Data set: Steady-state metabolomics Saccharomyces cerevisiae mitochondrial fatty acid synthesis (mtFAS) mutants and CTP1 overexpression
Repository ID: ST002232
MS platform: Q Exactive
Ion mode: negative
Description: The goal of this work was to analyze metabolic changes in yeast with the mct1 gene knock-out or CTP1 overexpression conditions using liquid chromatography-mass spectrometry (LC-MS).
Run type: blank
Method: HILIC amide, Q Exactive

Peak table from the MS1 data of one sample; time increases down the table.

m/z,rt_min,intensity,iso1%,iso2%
108.034,4.36,1.5e6,-,-
128.026,4.36,1.3e6,-,-
119.045,4.37,3.4e6,-,-
124.015,4.37,2.6e6,-,-
198.042,4.37,2.4e6,-,-
114.010,4.37,2.1e6,-,-
103.018,4.37,1.8e6,-,-
147.040,4.37,1.4e6,-,-
108.021,4.38,6.4e6,-,-
117.021,4.38,6.0e6,-,-
82.041,4.38,5.6e6,-,-
104.026,4.38,4.0e6,-,-
132.021,4.38,4.0e6,-,-
97.005,4.38,2.9e6,-,-
90.013,4.38,2.0e6,-,-
148.015,4.38,1.1e6,-,-
91.033,4.38,2.0e6,-,-
106.005,4.39,1.8e6,-,-
189.042,4.40,1.8e6,-,-
145.040,4.40,1.3e6,-,-
106.078,4.40,1.2e6,-,-
81.046,4.43,3.8e6,-,-
168.032,4.43,1.3e6,-,-
175.026,4.43,1.3e6,-,-
204.053,4.43,1.1e6,-,-
118.045,4.43,1.1e6,-,-
120.061,4.44,1.7e6,-,-
296.126,4.45,1.3e6,-,-
124.015,4.47,2.6e6,-,-
82.041,4.47,4.8e6,-,-
82.030,4.47,4.4e6,-,-
141.021,4.48,3.6e6,-,-
121.028,4.48,3.6e6,-,-
106.046,4.48,2.1e6,-,-
106.005,4.48,1.5e6,-,-
106.048,4.48,1.3e6,-,-
283.264,4.49,1.7e6,27,-
82.030,4.50,6.8e6,-,-
82.041,4.50,6.5e6,-,-
108.021,4.50,5.4e6,-,-
117.021,4.50,4.3e6,-,-
81.046,4.50,3.9e6,-,-
121.056,4.50,2.5e6,-,-
92.029,4.50,1.4e6,-,-
106.049,4.50,1.3e6,-,-
82.030,4.52,4.8e6,-,-
121.028,4.52,2.8e6,-,-
97.005,4.52,2.1e6,-,-
103.018,4.52,1.2e6,-,-
82.030,4.55,4.5e6,-,-
182.047,4.55,6.8e6,7,-
82.041,4.55,6.4e6,-,-
202.073,4.55,5.7e6,-,-
110.036,4.55,4.6e6,-,-
187.074,4.55,3.7e6,-,-
238.085,4.55,3.2e6,-,-
106.045,4.55,3.1e6,-,-
144.044,4.55,3.0e6,-,-
118.005,4.55,2.3e6,-,-
235.074,4.55,2.2e6,-,-
226.085,4.55,1.6e6,-,-
187.082,4.55,1.6e6,-,-
120.061,4.55,1.5e6,-,-
149.083,4.55,1.5e6,-,-
199.082,4.55,1.4e6,-,-
158.047,4.56,6.7e6,-,-
143.036,4.56,6.5e6,7,14
211.074,4.56,6.3e6,9,-
214.073,4.56,5.6e6,-,-
170.047,4.56,5.1e6,-,-
147.031,4.56,5.1e6,-,-
239.105,4.56,4.6e6,12,-
200.058,4.56,4.4e6,-,-
223.074,4.56,4.4e6,-,-
81.046,4.56,4.3e6,-,-
117.021,4.56,4.0e6,-,-
141.021,4.56,3.9e6,-,-
201.089,4.56,3.1e6,-,-
133.060,4.56,2.8e6,-,-
212.058,4.56,2.7e6,-,-
222.078,4.56,2.5e6,-,-
144.020,4.56,2.4e6,-,-
278.116,4.56,2.2e6,-,-
227.069,4.56,2.2e6,-,-
197.058,4.56,2.2e6,-,-
198.042,4.56,2.2e6,-,-
250.084,4.56,2.1e6,-,-
208.063,4.56,2.0e6,-,-
279.111,4.56,1.9e6,-,-
154.041,4.56,1.8e6,-,-
174.042,4.56,1.7e6,-,-
215.069,4.56,1.7e6,-,-
239.068,4.56,1.7e6,-,-
171.031,4.56,1.7e6,-,-
129.034,4.56,1.6e6,-,-
209.058,4.56,1.6e6,-,-
156.032,4.56,1.5e6,-,-
148.071,4.56,1.5e6,-,-
167.036,4.56,1.5e6,-,-
290.116,4.56,1.5e6,-,-
263.105,4.56,1.4e6,-,-
179.094,4.56,1.3e6,-,-
293.127,4.56,1.3e6,-,-
303.111,4.56,1.3e6,-,-
265.084,4.56,1.1e6,-,-
173.058,4.56,1.1e6,-,-
201.042,4.56,1.1e6,-,-
124.015,4.56,2.1e6,-,-
142.016,4.56,1.4e6,-,-
168.032,4.56,1.4e6,-,-
259.094,4.56,1.2e6,-,-
106.037,4.58,3.0e6,-,-
106.035,4.58,1.3e6,-,-
92.029,4.58,1.1e6,-,-
104.026,4.60,4.1e6,-,-
106.046,4.60,2.2e6,-,-
106.048,4.60,1.4e6,-,-
106.078,4.60,1.1e6,-,-
82.030,4.61,6.5e6,-,-
107.038,4.61,4.4e6,-,-
131.041,4.61,4.3e6,-,-
132.040,4.61,3.7e6,-,-
130.046,4.61,3.4e6,-,-
79.030,4.61,2.9e6,-,-
110.044,4.61,1.4e6,-,-
108.021,4.63,5.2e6,-,-
124.015,4.63,2.6e6,-,-
103.018,4.63,1.5e6,-,-
80.002,4.63,1.2e6,-,-
106.038,4.65,6.3e6,-,-
110.036,4.65,5.1e6,-,-
106.037,4.65,2.8e6,-,-
106.005,4.65,1.8e6,-,-
106.036,4.65,1.6e6,-,-
97.005,4.66,2.7e6,-,-
120.061,4.66,1.7e6,-,-
122.040,4.66,1.1e6,-,-
92.029,4.66,1.1e6,-,-
141.021,4.66,3.8e6,-,-
103.018,4.66,1.3e6,-,-
82.041,4.67,6.2e6,-,-
81.046,4.67,3.7e6,-,-
183.042,4.67,1.3e6,-,-
82.030,4.68,6.1e6,-,-
106.038,4.68,5.7e6,-,-
160.063,4.68,3.9e6,-,-
145.016,4.68,1.7e6,-,-
114.010,4.68,1.6e6,-,-
197.047,4.68,1.4e6,-,-
180.032,4.68,1.2e6,-,-
194.047,4.68,1.2e6,-,-
159.031,4.69,6.2e6,-,-
146.055,4.69,3.7e6,-,-
238.085,4.69,3.0e6,-,-
186.042,4.69,2.3e6,-,-
208.063,4.69,2.1e6,-,-
279.111,4.69,1.9e6,-,-
227.069,4.69,1.9e6,-,-
129.033,4.69,1.7e6,-,-
294.111,4.69,1.4e6,-,-
134.895,4.69,1.6e6,-,-
135.971,4.69,1.5e6,-,-
112.986,4.69,1.4e6,-,-
251.068,4.69,1.1e6,-,-
106.049,4.70,1.1e6,-,-
121.056,4.72,1.9e6,-,-
106.037,4.72,1.8e6,-,-
106.045,4.74,4.2e6,-,-
268.131,4.75,1.2e6,-,-
106.036,4.75,2.8e6,-,-
103.018,4.75,1.4e6,-,-
114.010,4.77,1.6e6,-,-
265.095,4.77,1.1e6,-,-
106.046,4.78,5.9e6,-,-
156.032,4.78,1.5e6,-,-
211.074,4.79,6.8e6,-,-
170.047,4.79,5.9e6,-,-
117.021,4.79,5.6e6,-,-
108.021,4.79,5.5e6,-,-
110.036,4.79,4.7e6,-,-
188.058,4.79,4.7e6,-,-
200.058,4.79,4.5e6,-,-
99.020,4.79,4.4e6,-,-
135.031,4.79,4.4e6,-,-
104.026,4.79,4.1e6,-,-
132.021,4.79,4.1e6,-,-
111.020,4.79,3.6e6,-,-
141.021,4.79,3.5e6,-,-
148.063,4.79,3.5e6,-,-
97.005,4.79,3.4e6,-,-
238.085,4.79,3.4e6,-,-
185.047,4.79,3.2e6,-,-
144.044,4.79,3.2e6,-,-
81.046,4.79,3.1e6,-,-
181.052,4.79,3.0e6,-,-
144.020,4.79,3.0e6,-,-
146.047,4.79,2.9e6,-,-
229.084,4.79,2.9e6,-,-
197.058,4.79,2.7e6,-,-
212.058,4.79,2.6e6,-,-
251.105,4.79,2.6e6,-,-
186.042,4.79,2.5e6,-,-
102.010,4.79,2.5e6,-,-
138.031,4.79,2.4e6,-,-
208.063,4.79,2.4e6,-,-
174.042,4.79,2.4e6,-,-
106.046,4.79,2.4e6,-,-
253.084,4.79,2.3e6,-,-
227.069,4.79,2.2e6,-,-
171.031,4.79,2.2e6,-,-
129.033,4.79,2.2e6,-,-
124.015,4.79,2.1e6,-,-
77.014,4.79,2.1e6,-,-
119.036,4.79,2.1e6,-,-
160.071,4.79,2.1e6,-,-
250.084,4.79,2.0e6,-,-
239.069,4.79,1.8e6,-,-
133.016,4.79,1.7e6,-,-
94.005,4.79,1.6e6,-,-
226.085,4.79,1.6e6,-,-
175.026,4.79,1.6e6,-,-
154.041,4.79,1.6e6,-,-
120.061,4.79,1.5e6,-,-
167.036,4.79,1.5e6,-,-
135.040,4.79,1.5e6,-,-
209.058,4.79,1.5e6,-,-
103.018,4.79,1.5e6,-,-
101.000,4.79,1.4e6,-,-
134.056,4.79,1.3e6,-,-
174.031,4.79,1.3e6,-,-
140.026,4.79,1.3e6,-,-
197.047,4.79,1.2e6,-,-
106.078,4.79,1.2e6,-,-
280.095,4.79,1.2e6,-,-
216.053,4.79,1.2e6,-,-
142.016,4.79,1.2e6,-,-
265.084,4.79,1.1e6,-,-
279.111,4.79,2.0e6,-,-
262.084,4.79,1.6e6,-,-
168.032,4.79,1.5e6,-,-
224.058,4.79,1.5e6,-,-
263.105,4.79,1.3e6,-,-
103.031,4.80,1.8e6,-,-
82.030,4.80,5.6e6,-,-
112.986,4.81,2.1e6,-,-
110.000,4.81,1.1e6,-,-
180.032,4.82,1.5e6,-,-
183.043,4.82,1.2e6,-,-
121.016,4.82,1.2e6,-,-
89.018,4.82,1.1e6,-,-
81.046,4.83,2.6e6,-,-
255.233,4.83,2.1e6,-,-
82.030,4.85,5.9e6,-,-
82.041,4.85,5.8e6,-,-
97.005,4.85,3.5e6,-,-
103.018,4.85,1.5e6,-,-
118.044,4.85,1.1e6,-,-
251.068,4.86,1.2e6,-,-
81.046,4.86,4.0e6,-,-
151.063,4.86,2.2e6,-,-
239.069,4.86,1.8e6,-,-
94.005,4.86,1.4e6,-,-
209.058,4.86,1.4e6,-,-
173.058,4.86,1.3e6,-,-
94.030,4.86,1.2e6,-,-
120.044,4.86,1.2e6,-,-
262.084,4.86,1.1e6,-,-
182.047,4.87,6.6e6,-,-
147.031,4.87,6.2e6,-,-
82.041,4.87,6.0e6,-,-
170.047,4.87,5.1e6,-,-
117.021,4.87,4.5e6,-,-
158.055,4.87,3.0e6,-,-
141.021,4.87,2.9e6,-,-
132.021,4.87,2.8e6,-,-
186.042,4.87,2.4e6,-,-
250.084,4.87,2.0e6,-,-
173.066,4.87,1.9e6,-,-
305.126,4.87,1.8e6,-,-
291.111,4.87,1.7e6,-,-
120.061,4.87,1.6e6,-,-
268.095,4.87,1.5e6,-,-
134.056,4.87,1.3e6,-,-
108.034,4.87,1.2e6,-,-
231.100,4.87,1.1e6,-,-
143.036,4.91,6.7e6,-,-
182.047,4.91,5.7e6,-,-
159.031,4.91,5.5e6,-,-
170.047,4.91,4.9e6,-,-
238.085,4.91,2.7e6,-,-
144.020,4.91,2.4e6,-,-
198.042,4.91,1.7e6,-,-
145.016,4.91,1.7e6,-,-
156.032,4.91,1.4e6,-,-
94.005,4.91,1.1e6,-,-
121.028,4.91,4.0e6,-,-
124.015,4.91,2.0e6,-,-
103.018,4.91,1.6e6,-,-
130.029,4.91,1.5e6,-,-
185.066,4.91,1.1e6,-,-
82.030,4.93,5.5e6,-,-
82.041,4.93,5.1e6,-,-
141.021,4.94,4.1e6,-,-
131.041,4.94,4.1e6,-,-
102.010,4.94,2.7e6,-,-
121.056,4.94,1.8e6,-,-
283.264,4.94,1.8e6,-,-
82.041,4.95,4.2e6,-,-
97.005,4.95,3.1e6,-,-
118.005,4.95,2.4e6,-,-
186.042,4.95,2.3e6,-,-
121.056,4.95,2.0e6,-,-
103.018,4.95,1.5e6,-,-
168.032,4.95,1.2e6,-,-
145.040,4.95,1.1e6,-,-
144.020,4.98,2.4e6,-,-
279.111,4.98,1.8e6,-,-
276.100,4.98,1.6e6,-,-
208.063,4.98,1.4e6,-,-
303.111,4.98,1.3e6,-,-
180.032,4.98,1.1e6,-,-
182.047,4.98,5.2e6,12,-
170.047,4.98,4.5e6,-,-
238.085,4.98,2.8e6,-,-
141.021,4.98,2.8e6,-,-
197.058,4.98,2.0e6,-,-
253.084,4.98,2.0e6,-,-
198.042,4.98,1.7e6,-,-
250.084,4.98,1.6e6,-,-
112.986,4.98,1.5e6,-,-
291.111,4.98,1.5e6,-,-
221.058,4.98,1.3e6,-,-
107.038,5.00,5.6e6,-,-
121.028,5.00,5.0e6,-,-
124.015,5.00,2.7e6,-,-
145.016,5.00,2.5e6,-,-
123.031,5.00,1.9e6,-,-
106.005,5.00,1.8e6,-,-
103.017,5.00,1.2e6,-,-
85.004,5.01,6.3e6,-,-
82.041,5.01,5.8e6,-,-
106.036,5.01,1.8e6,-,-
101.000,5.01,1.3e6,-,-
108.021,5.02,5.8e6,-,-
82.030,5.02,5.8e6,-,-
84.028,5.02,2.7e6,-,-
97.005,5.02,3.1e6,-,-
106.046,5.02,2.5e6,-,-
106.047,5.02,1.6e6,-,-
92.014,5.02,1.5e6,-,-
132.040,5.04,2.9e6,-,-
82.030,5.04,4.5e6,-,-
130.046,5.05,3.6e6,-,-
118.005,5.05,2.7e6,-,-
90.013,5.05,1.5e6,-,-
175.026,5.05,1.5e6,-,-
118.045,5.05,1.1e6,-,-
305.126,5.05,1.8e6,-,-
238.073,5.05,1.2e6,-,-
106.037,5.06,2.8e6,-,-
117.021,5.08,5.0e6,-,-
118.005,5.08,2.5e6,-,-
121.056,5.08,1.6e6,-,-
130.029,5.08,1.6e6,-,-
114.010,5.08,1.5e6,-,-
142.016,5.08,1.2e6,-,-
106.078,5.08,1.2e6,-,-
101.000,5.09,1.2e6,-,-
102.010,5.10,2.6e6,-,-
124.015,5.10,2.4e6,-,-
103.018,5.10,1.4e6,-,-
82.030,5.12,4.5e6,-,-
146.055,5.12,4.2e6,-,-
97.005,5.12,2.7e6,-,-
77.014,5.12,2.1e6,-,-
129.033,5.12,1.7e6,-,-
92.029,5.12,1.1e6,-,-
82.041,5.15,5.6e6,-,-
82.030,5.15,5.5e6,-,-
200.058,5.15,5.2e6,-,-
117.021,5.15,4.9e6,-,-
141.021,5.15,4.5e6,-,-
158.036,5.15,4.4e6,-,-
121.028,5.15,3.8e6,-,-
144.044,5.15,3.5e6,-,-
150.031,5.15,3.4e6,-,-
160.063,5.15,3.0e6,-,-
186.042,5.15,2.9e6,-,-
144.020,5.15,2.7e6,-,-
102.010,5.15,2.6e6,-,-
97.005,5.15,2.4e6,-,-
129.033,5.15,2.1e6,-,-
77.014,5.15,2.0e6,-,-
227.069,5.15,2.0e6,-,-
121.056,5.15,1.9e6,-,-
156.032,5.15,1.9e6,-,-
134.040,5.15,1.8e6,-,-
183.031,5.15,1.7e6,-,-
133.016,5.15,1.7e6,-,-
119.049,5.15,1.7e6,-,-
